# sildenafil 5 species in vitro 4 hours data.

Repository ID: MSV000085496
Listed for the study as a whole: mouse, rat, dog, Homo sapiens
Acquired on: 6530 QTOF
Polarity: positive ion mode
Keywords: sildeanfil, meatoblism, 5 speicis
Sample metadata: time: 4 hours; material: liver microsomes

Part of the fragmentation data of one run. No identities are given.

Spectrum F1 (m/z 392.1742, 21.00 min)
peak_mz      I(rel)
100.044      30
136.086      33
255.099      55
256.098      53
269.101      45
283.121      100
284.129      33
299.110      29
300.113      40
335.061      37

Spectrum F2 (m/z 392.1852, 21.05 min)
peak_mz      I(rel)
100.053      57
106.069      56
136.050      49
230.086      46
255.116      80
256.098      100
269.104      56
283.122      51
284.123      50
299.115      65

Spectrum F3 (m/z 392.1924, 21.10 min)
peak_mz      I(rel)
100.048      100
166.094      63
196.048      31
228.084      31
254.093      35
256.107      51
283.104      42
299.121      53
335.067      58
364.105      23

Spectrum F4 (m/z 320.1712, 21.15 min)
peak_mz      I(rel)
100.047      100
101.050      42
103.073      14
122.023      8
126.057      10
127.076      9
140.957      13
155.083      8
163.103      9
184.919      12

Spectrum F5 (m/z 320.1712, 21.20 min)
peak_mz      I(rel)
100.049      100
100.082      37
125.066      29
143.078      71
159.076      30
173.867      30
174.941      29
181.938      24
302.858      44
302.920      21

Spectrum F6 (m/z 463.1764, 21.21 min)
peak_mz      I(rel)
184.047      29
228.094      18
240.094      30
254.073      18
256.097      18
266.089      16
283.114      100
284.127      16
299.104      22
311.152      44

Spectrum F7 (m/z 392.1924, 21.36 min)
peak_mz      I(rel)
100.047      100
100.075      36
150.049      30
152.077      20
200.916      28
215.838      20
227.086      24
231.018      27
255.084      25
258.856      33

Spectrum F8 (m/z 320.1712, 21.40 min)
peak_mz      I(rel)
100.046      100
100.112      12
101.062      30
125.058      61
130.885      17
133.907      9
144.079      10
147.102      21
154.921      8
202.907      31

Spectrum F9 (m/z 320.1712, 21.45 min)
peak_mz      I(rel)
100.049      100
125.062      38
138.913      23
159.109      32
171.060      25
174.919      21
181.072      26
195.058      23
202.911      38
240.849      24

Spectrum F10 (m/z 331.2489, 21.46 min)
peak_mz      I(rel)
105.070      100
107.085      67
109.104      35
117.067      32
119.084      35
135.115      16
140.916      24
152.903      39
153.080      20
171.115      31

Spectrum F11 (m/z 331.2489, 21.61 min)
peak_mz      I(rel)
105.070      100
107.084      59
108.089      45
109.102      36
124.122      41
131.083      52
133.102      24
135.101      31
145.100      32
149.123      24

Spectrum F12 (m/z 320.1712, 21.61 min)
peak_mz      I(rel)
100.049      100
101.057      53
122.951      29
133.917      26
164.006      47
184.899      93
202.909      33
219.022      17
236.167      37
271.120      30

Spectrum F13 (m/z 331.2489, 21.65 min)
peak_mz      I(rel)
105.071      100
107.044      22
107.084      81
109.102      44
119.088      50
121.101      79
125.085      30
130.074      17
135.113      17
157.098      17

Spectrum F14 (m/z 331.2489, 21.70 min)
peak_mz      I(rel)
105.071      73
107.084      43
109.102      63
111.084      24
117.069      26
121.098      100
131.089      24
135.118      41
140.908      16
152.900      31

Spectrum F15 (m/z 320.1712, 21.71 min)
peak_mz      I(rel)
100.048      100
120.051      25
121.092      13
125.060      9
148.084      15
165.070      8
184.922      12
202.906      61
205.888      6
238.948      6

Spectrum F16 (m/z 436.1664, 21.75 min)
peak_mz      I(rel)
166.098      14
254.080      11
255.121      21
256.101      15
283.119      100
284.124      22
299.114      38
300.118      9
311.150      12
365.092      21

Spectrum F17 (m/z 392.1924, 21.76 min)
peak_mz      I(rel)
100.048      100
100.077      32
105.070      34
136.057      22
161.094      22
194.956      26
226.863      25
227.072      31
237.143      24
317.166      25

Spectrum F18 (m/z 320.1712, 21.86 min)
peak_mz      I(rel)
100.048      100
116.059      50
136.934      26
140.951      45
181.858      55
196.952      30
202.913      28
214.846      17
219.006      36
238.837      36

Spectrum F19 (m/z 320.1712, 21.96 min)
peak_mz      I(rel)
100.049      100
101.032      12
129.071      30
156.087      31
162.909      14
171.121      37
184.901      16
202.903      16
215.866      11
304.840      12

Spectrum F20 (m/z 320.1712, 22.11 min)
peak_mz      I(rel)
100.050      46
128.042      10
133.063      56
133.102      24
140.953      14
149.072      33
185.039      12
196.873      18
202.903      100
220.914      27

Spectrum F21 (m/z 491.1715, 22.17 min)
peak_mz      I(rel)
146.066      7
170.059      12
241.147      6
255.126      13
283.118      100
284.119      23
309.149      7
311.149      33
312.152      9
351.139      7

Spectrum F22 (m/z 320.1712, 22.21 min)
peak_mz      I(rel)
100.048      100
101.018      7
101.049      27
117.068      15
119.088      35
141.885      24
202.900      24
210.024      17
213.771      16
240.819      16

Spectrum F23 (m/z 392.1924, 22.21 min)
peak_mz      I(rel)
100.048      100
101.048      11
108.044      15
138.924      12
172.939      18
182.992      32
191.024      20
223.821      14
250.056      18
266.147      20

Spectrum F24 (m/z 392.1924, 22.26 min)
peak_mz      I(rel)
100.047      100
113.953      14
118.090      24
143.085      9
150.058      8
152.956      12
178.971      27
192.842      22
199.091      7
260.855      15

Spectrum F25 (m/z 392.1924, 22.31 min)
peak_mz      I(rel)
100.046      100
108.043      20
136.064      24
136.930      21
164.109      29
177.088      20
182.136      21
187.827      36
232.863      22
287.826      23

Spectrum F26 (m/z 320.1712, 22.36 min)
peak_mz      I(rel)
100.047      100
101.063      24
114.954      29
153.046      16
157.896      11
172.865      27
174.958      56
187.907      26
202.914      21
250.108      9

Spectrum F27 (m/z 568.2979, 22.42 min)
peak_mz      I(rel)
100.050      100
171.052      17
239.119      18
240.096      30
263.106      17
293.124      15
347.163      21
382.789      18
403.789      30
477.196      9

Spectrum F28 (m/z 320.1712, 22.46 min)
peak_mz      I(rel)
100.048      79
127.054      31
134.092      100
135.115      15
140.954      40
146.985      27
147.011      11
158.915      11
204.967      39
218.109      22

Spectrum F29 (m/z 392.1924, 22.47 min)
peak_mz      I(rel)
100.047      100
131.084      23
136.059      33
173.071      20
220.917      22
234.100      22
262.880      13
264.878      17
286.760      17
332.876      20

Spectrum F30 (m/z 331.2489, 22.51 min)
peak_mz      I(rel)
105.071      40
107.084      100
110.103      28
121.098      37
123.112      39
133.087      26
145.099      26
154.087      25
210.925      33
274.834      27

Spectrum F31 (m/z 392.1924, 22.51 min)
peak_mz      I(rel)
100.048      100
108.045      63
109.104      34
127.052      27
130.063      24
164.870      24
182.071      38
214.883      21
337.190      23
353.156      18

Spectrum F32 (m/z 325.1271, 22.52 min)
peak_mz      I(rel)
109.065      52
130.980      100
167.045      20
173.110      19
203.245      10
206.036      25
209.127      8
220.879      14
279.113      19
311.063      15

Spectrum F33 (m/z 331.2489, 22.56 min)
peak_mz      I(rel)
105.069      72
107.046      49
107.082      50
119.087      80
121.096      100
124.082      54
131.083      66
132.864      56
133.103      44
145.032      41

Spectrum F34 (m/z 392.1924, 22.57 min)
peak_mz      I(rel)
100.046      100
119.041      22
136.054      66
143.070      40
150.124      19
164.106      15
169.046      24
241.097      28
270.014      15
290.901      16

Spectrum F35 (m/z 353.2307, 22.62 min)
peak_mz      I(rel)
114.996      100
131.083      36
139.022      52
160.031      33
187.813      34
219.093      57
247.161      40
259.120      34
261.141      45
301.170      45

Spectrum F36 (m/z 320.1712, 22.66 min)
peak_mz      I(rel)
100.047      100
113.056      15
114.944      24
125.057      60
141.078      22
160.957      24
171.063      38
202.903      28
211.109      17
220.099      39

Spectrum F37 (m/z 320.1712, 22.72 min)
peak_mz      I(rel)
100.047      100
125.058      9
129.876      6
143.033      17
150.952      5
159.114      9
164.871      19
184.073      6
200.931      9
263.054      6

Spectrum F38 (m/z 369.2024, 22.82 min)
peak_mz      I(rel)
110.976      72
117.055      37
119.020      42
153.062      55
163.045      35
179.074      74
181.052      100
211.089      50
238.130      31
292.856      31

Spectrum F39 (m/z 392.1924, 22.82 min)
peak_mz      I(rel)
100.046      62
109.100      32
136.057      22
164.872      43
167.152      29
193.111      100
199.087      19
201.032      52
234.128      29
335.200      29

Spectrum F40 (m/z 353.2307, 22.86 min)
peak_mz      I(rel)
167.064      77
168.070      63
169.042      51
179.084      92
193.137      50
197.100      100
219.100      51
220.919      51
245.104      48
319.177      51

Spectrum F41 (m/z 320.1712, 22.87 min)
peak_mz      I(rel)
100.046      100
120.086      19
122.949      7
171.086      21
184.898      6
193.048      10
193.076      8
202.908      20
203.953      6
242.827      13

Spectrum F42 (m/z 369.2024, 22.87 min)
peak_mz      I(rel)
135.011      61
156.013      35
159.119      42
163.043      46
179.068      56
181.066      100
182.058      42
205.041      45
221.123      40
223.056      39

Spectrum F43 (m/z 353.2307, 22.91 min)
peak_mz      I(rel)
109.049      43
117.064      45
135.045      40
142.078      41
151.028      100
185.071      95
225.095      47
227.863      40
299.186      69
301.169      44

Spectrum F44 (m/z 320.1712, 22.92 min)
peak_mz      I(rel)
100.053      100
101.053      31
105.069      11
114.943      16
125.060      33
128.937      16
128.963      11
133.901      11
220.911      7
258.103      18

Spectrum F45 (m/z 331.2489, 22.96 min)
peak_mz      I(rel)
105.070      59
106.075      26
107.086      100
109.101      52
119.086      28
120.090      20
121.102      46
131.084      37
135.118      23
145.102      22

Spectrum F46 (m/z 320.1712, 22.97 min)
peak_mz      I(rel)
100.051      100
101.050      35
125.060      53
128.871      50
128.941      22
143.033      74
152.944      41
177.067      14
207.088      25
285.857      22

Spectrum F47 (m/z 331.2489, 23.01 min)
peak_mz      I(rel)
105.072      100
107.084      87
108.087      27
109.101      24
117.073      29
119.083      40
120.091      18
121.101      43
133.102      33
143.088      21

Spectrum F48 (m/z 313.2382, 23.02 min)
peak_mz      I(rel)
105.072      64
120.880      46
123.079      100
130.957      25
140.913      39
146.113      31
153.069      30
175.081      27
202.084      74
262.906      51

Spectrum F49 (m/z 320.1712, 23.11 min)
peak_mz      I(rel)
100.049      100
101.050      31
105.073      33
115.059      28
125.060      17
147.011      30
194.045      32
200.924      53
202.905      32
237.015      31

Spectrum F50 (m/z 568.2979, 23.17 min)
peak_mz      I(rel)
100.048      100
115.030      16
136.019      14
156.023      29
215.084      25
272.071      16
340.055      32
352.859      16
419.071      34
445.128      32

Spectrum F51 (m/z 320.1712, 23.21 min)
peak_mz      I(rel)
100.047      100
108.049      29
112.901      29
135.082      25
150.934      41
159.110      24
168.002      58
168.050      12
172.861      14
186.845      33

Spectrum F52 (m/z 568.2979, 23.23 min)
peak_mz      I(rel)
100.051      100
101.046      35
125.063      25
140.069      17
143.067      32
144.072      41
325.138      10
356.997      23
449.147      12
481.253      11

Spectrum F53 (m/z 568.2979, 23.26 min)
peak_mz      I(rel)
100.046      100
101.051      29
102.052      14
113.061      19
125.059      25
137.056      37
169.092      22
195.067      14
227.093      26
384.999      27

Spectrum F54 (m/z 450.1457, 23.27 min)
peak_mz      I(rel)
150.070      8
254.083      22
255.125      22
256.105      7
257.107      7
283.119      100
284.124      38
299.116      8
311.152      6
312.152      14

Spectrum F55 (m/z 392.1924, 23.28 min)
peak_mz      I(rel)
100.049      100
102.054      10
125.941      48
150.059      24
163.105      66
163.994      23
172.986      40
175.071      56
191.099      12
301.795      10

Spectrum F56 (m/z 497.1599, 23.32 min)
peak_mz      I(rel)
119.045      25
140.067      23
199.138      23
207.031      10
224.931      11
329.146      18
334.146      100
335.160      17
394.403      17
441.263      35

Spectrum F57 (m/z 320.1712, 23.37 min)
peak_mz      I(rel)
100.015      21
100.046      80
100.088      12
125.057      100
128.065      36
140.923      49
140.957      37
142.945      16
202.900      20
228.889      48

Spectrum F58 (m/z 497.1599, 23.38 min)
peak_mz      I(rel)
100.042      10
198.970      10
209.117      15
320.111      13
323.157      9
334.143      100
334.914      10
335.144      22
346.760      10
364.786      13

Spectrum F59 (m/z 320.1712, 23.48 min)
peak_mz      I(rel)
100.047      69
102.996      32
118.919      35
125.058      100
129.067      35
160.905      79
166.079      47
197.851      38
244.923      36
285.051      57

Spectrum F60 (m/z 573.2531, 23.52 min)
peak_mz      I(rel)
175.114      6
254.099      10
271.121      6
273.126      6
343.140      33
344.152      6
383.922      6
485.212      6
501.228      15
573.249      100
